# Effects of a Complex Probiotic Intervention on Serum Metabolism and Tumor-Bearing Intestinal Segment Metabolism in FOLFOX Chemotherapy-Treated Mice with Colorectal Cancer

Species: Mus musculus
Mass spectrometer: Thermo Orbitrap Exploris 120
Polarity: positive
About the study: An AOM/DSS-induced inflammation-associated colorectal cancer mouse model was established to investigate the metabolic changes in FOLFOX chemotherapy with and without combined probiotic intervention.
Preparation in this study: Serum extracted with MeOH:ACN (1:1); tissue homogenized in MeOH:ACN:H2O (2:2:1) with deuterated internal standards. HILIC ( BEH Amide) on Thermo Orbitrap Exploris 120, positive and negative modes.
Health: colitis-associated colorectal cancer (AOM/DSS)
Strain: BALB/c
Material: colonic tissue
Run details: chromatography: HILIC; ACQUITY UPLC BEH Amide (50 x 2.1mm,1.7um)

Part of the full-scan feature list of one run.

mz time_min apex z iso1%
273.167 0.34 1.5e6 - -
165.051 0.34 1.5e6 - -
744.495 0.34 1.3e6 - -
134.117 0.34 7.8e5 - -
194.115 0.34 4.5e5 - -
263.142 0.34 3.8e5 - -
210.170 0.34 2.7e5 - -
259.151 0.35 3.0e6 - -
83.060 0.35 2.5e6 - -
332.331 0.35 1.1e6 - -
215.125 0.35 8.7e5 - -
158.165 0.35 7.7e5 - -
275.125 0.35 7.4e5 - -
317.194 0.35 5.5e5 - -
186.149 0.35 4.0e5 - -
387.157 0.36 1.6e6 1 21
301.119 0.36 1.4e6 - -
251.139 0.36 1.2e6 - -
193.143 0.36 1.2e6 - -
122.081 0.36 1.1e6 - -
206.042 0.36 1.0e6 - -
394.259 0.36 7.8e5 - -
499.340 0.36 7.5e5 - -
282.204 0.36 7.0e5 - -
565.367 0.36 6.0e5 - -
179.081 0.36 5.8e5 - -
250.178 0.36 5.8e5 - -
202.086 0.36 5.3e5 - -
515.313 0.36 5.2e5 - -
391.188 0.36 4.6e5 - -
219.112 0.36 4.4e5 - -
539.349 0.36 4.2e5 - -
377.230 0.36 3.8e5 - -
884.544 0.36 3.8e5 - -
90.091 0.36 3.6e5 - -
587.349 0.36 3.0e5 - -
467.277 0.36 2.8e5 - -
603.324 0.36 2.8e5 - -
84.081 0.36 2.7e5 - -
166.050 0.37 2.5e6 - -
